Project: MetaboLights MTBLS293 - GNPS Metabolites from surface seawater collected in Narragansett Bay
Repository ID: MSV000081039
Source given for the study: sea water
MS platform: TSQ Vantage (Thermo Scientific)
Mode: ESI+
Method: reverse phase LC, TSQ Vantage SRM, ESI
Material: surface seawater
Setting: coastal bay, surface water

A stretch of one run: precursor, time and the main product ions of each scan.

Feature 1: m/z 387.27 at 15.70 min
- vs [>70%]: 277.16, 369.09
- s [30-70%]: 295.16, 351.29
- m [10-30%]: 164.99, 241.04
- w [<10%]: 147.06, 183.12, 259.32, 287.10, 333.26

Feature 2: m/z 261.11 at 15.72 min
- vs [>70%]: 179.05, 201.01
- m [10-30%]: 120.93, 242.97
- w [<10%]: 219.03

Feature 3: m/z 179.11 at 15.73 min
- vs [>70%]: 120.99
- s [30-70%]: 137.04
- m [10-30%]: 82.96, 90.94, 119.01, 132.99, 160.98
- w [<10%]: 95.00, 108.89

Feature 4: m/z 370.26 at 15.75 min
- vs [>70%]: 317.08
- s [30-70%]: 299.19
- m [10-30%]: 352.73
- w [<10%]: 281.28, 335.27, 351.97, 353.33

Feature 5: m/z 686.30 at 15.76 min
- vs [>70%]: 640.99, 669.29
- s [30-70%]: 347.40, 356.35, 525.22, 588.92, 607.00, 626.77, 632.65, 643.86, 650.68, 657.09, 668.48
- m [10-30%]: 359.14, 445.64, 531.62, 550.61, 589.46, 609.29, 651.20, 666.80
- w [<10%]: 327.17, 541.03, 616.17

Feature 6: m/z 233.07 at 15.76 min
- vs [>70%]: 200.96
- s [30-70%]: 233.01
- m [10-30%]: 154.86
- w [<10%]: 191.02, 215.05, 215.99, 219.12

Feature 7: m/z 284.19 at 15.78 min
- vs [>70%]: 267.19, 284.29
- s [30-70%]: 240.22, 243.23
- m [10-30%]: 179.06, 180.23, 201.39, 208.98, 225.00, 239.19, 249.03, 269.36, 276.32
- w [<10%]: 94.81, 165.15, 168.82, 178.01, 181.07, 196.11, 212.85, 221.15, 223.05, 225.98, 231.36, 241.01, 249.55, 256.19, 264.84

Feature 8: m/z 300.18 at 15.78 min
- vs [>70%]: 282.09, 283.01
- s [30-70%]: 255.20, 259.25, 264.27, 300.19
- m [10-30%]: 129.94, 213.40, 239.26, 240.08, 241.45, 254.15, 255.87, 258.73, 263.24, 265.01, 272.23, 281.15, 291.20
- w [<10%]: 116.99, 146.06, 187.08, 207.10, 219.04, 221.21, 222.42, 232.08, 251.12

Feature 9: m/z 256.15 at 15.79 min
- vs [>70%]: 179.96
- s [30-70%]: 229.22, 239.14
- m [10-30%]: 178.93, 242.21
- w [<10%]: 165.17, 210.97, 228.13, 235.90, 240.14

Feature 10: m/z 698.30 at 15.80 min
- vs [>70%]: 680.02
- s [30-70%]: 660.83, 662.82
- m [10-30%]: 220.76, 331.16, 618.35, 634.65, 640.56, 680.69
- w [<10%]: 511.19, 596.59, 644.38

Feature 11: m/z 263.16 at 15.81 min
- vs [>70%]: 245.08
- s [30-70%]: 221.07
- m [10-30%]: 129.01, 135.01, 198.95, 217.01, 227.10
- w [<10%]: 110.77, 118.94, 161.08, 165.10, 205.21, 209.14

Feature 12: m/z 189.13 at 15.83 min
- vs [>70%]: 171.06
- s [30-70%]: 147.02
- m [10-30%]: 144.97, 148.03, 156.91, 159.02
- w [<10%]: 129.11, 155.90, 160.94, 189.09

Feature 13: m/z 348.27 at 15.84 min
- vs [>70%]: 212.91
- s [30-70%]: 295.24
- m [10-30%]: 173.00, 195.06, 313.04, 330.09

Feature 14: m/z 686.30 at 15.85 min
- vs [>70%]: 525.27, 527.37
- s [30-70%]: 381.14, 601.92
- m [10-30%]: 347.10, 362.25, 406.17, 475.63, 568.62, 587.17, 588.56, 591.00, 638.82, 642.06, 645.50, 650.25, 660.13, 670.15, 670.97
- w [<10%]: 398.98, 505.05, 551.22, 553.19, 562.20, 626.13

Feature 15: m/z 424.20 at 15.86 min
- vs [>70%]: 366.88, 395.28
- s [30-70%]: 268.14, 324.29, 325.41, 349.51, 367.63, 378.15, 388.22, 406.25
- m [10-30%]: 127.01, 153.44, 154.87, 168.09, 215.09, 262.33, 273.29, 276.62, 281.29, 295.31, 326.04, 340.22, 341.20, 368.19, 376.96, 379.13, 383.08, 414.84

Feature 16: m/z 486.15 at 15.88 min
- vs [>70%]: 445.10
- s [30-70%]: 302.22, 428.21, 450.35, 468.04, 468.73
- m [10-30%]: 172.14, 217.13, 256.23, 336.13, 355.15, 401.54, 405.48, 422.97, 428.80, 449.12, 457.36, 466.90
- w [<10%]: 314.36, 374.62, 431.21, 451.04

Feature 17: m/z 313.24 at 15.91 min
- vs [>70%]: 295.15, 313.19
- s [30-70%]: 267.05, 271.97, 277.12
- m [10-30%]: 205.11, 243.15, 245.30, 247.14, 269.30, 271.26, 281.22, 285.21, 296.13, 303.65
- w [<10%]: 110.95, 149.07, 157.03, 159.06, 165.00, 173.07, 189.17, 197.13, 252.37, 255.46, 270.51, 272.70, 289.91

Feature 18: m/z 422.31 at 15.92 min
- vs [>70%]: 405.05
- s [30-70%]: 367.23, 387.30
- m [10-30%]: 404.07
- w [<10%]: 253.74, 297.22, 339.31, 359.22, 381.02

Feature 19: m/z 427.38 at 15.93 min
- vs [>70%]: 269.03
- s [30-70%]: 353.29
- m [10-30%]: 128.89, 287.11, 391.16, 409.17, 427.29
- w [<10%]: 149.02, 164.84, 268.19, 315.19, 327.07, 350.47, 354.22, 373.06, 380.77, 382.32, 410.45

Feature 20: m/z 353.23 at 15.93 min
- vs [>70%]: 334.99
- s [30-70%]: 317.22
- m [10-30%]: 247.39, 299.37, 307.46
- w [<10%]: 151.03, 176.86, 182.90, 221.03, 255.62, 257.06, 272.20, 281.18, 283.27, 303.10, 306.56, 308.24, 336.37

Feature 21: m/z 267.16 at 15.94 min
- vs [>70%]: 249.08
- m [10-30%]: 185.04, 207.10, 221.07, 231.06
- w [<10%]: 108.89, 111.00, 122.89, 149.05, 163.06, 191.06, 196.92, 202.98, 211.19, 225.14, 225.88, 236.17, 239.33, 267.34

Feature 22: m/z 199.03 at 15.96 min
- vs [>70%]: 157.93, 199.16
- s [30-70%]: 80.96, 82.96, 94.98, 96.96, 106.94, 120.97
- m [10-30%]: 68.87, 71.95, 78.96, 85.97, 93.02, 99.95, 110.98, 114.05, 124.99, 128.05, 157.10, 181.03
- w [<10%]: 66.83, 70.98, 84.97, 95.95, 97.96, 108.96, 156.14, 180.12

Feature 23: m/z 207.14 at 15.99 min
- vs [>70%]: 147.01, 189.00
- m [10-30%]: 121.14, 145.03, 161.07, 171.08, 174.05
- w [<10%]: 119.07, 131.03, 132.99, 143.06, 151.04, 156.10, 165.17, 186.97, 194.83

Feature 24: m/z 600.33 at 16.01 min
- vs [>70%]: 582.28
- m [10-30%]: 502.22, 564.26
- w [<10%]: 184.01

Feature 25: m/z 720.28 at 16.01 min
- vs [>70%]: 622.28
- s [30-70%]: 524.14, 640.42

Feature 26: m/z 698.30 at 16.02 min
- vs [>70%]: 682.26
- s [30-70%]: 527.16, 643.81
- m [10-30%]: 528.43, 585.37, 600.20, 688.45
- w [<10%]: 337.25

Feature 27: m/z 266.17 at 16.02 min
- vs [>70%]: 248.04, 266.12
- s [30-70%]: 207.08, 208.10, 224.94, 226.16, 236.02, 249.01
- m [10-30%]: 136.09, 184.13, 186.09, 209.46, 210.07, 220.08, 230.28
- w [<10%]: 130.13, 173.20, 190.37, 191.12, 224.11, 238.04, 246.03, 250.95

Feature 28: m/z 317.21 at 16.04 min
- vs [>70%]: 300.17
- s [30-70%]: 264.18, 282.17
- w [<10%]: 122.96, 200.09, 228.18, 230.22, 246.27, 254.01

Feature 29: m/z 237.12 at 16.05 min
- vs [>70%]: 219.06
- s [30-70%]: 158.98, 183.22
- m [10-30%]: 180.94, 195.08, 201.14, 216.64
- w [<10%]: 145.02, 160.87, 173.06, 190.96, 195.90, 209.02, 219.79, 225.24, 237.03

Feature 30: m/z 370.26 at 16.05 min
- vs [>70%]: 318.14
- s [30-70%]: 300.21, 336.06
- m [10-30%]: 129.04, 146.91, 258.99, 264.16, 282.35, 310.95, 317.22, 353.23
- w [<10%]: 220.21, 238.16, 240.93, 248.06, 279.21, 308.07, 321.70, 325.25, 328.37, 343.06, 350.02, 352.44
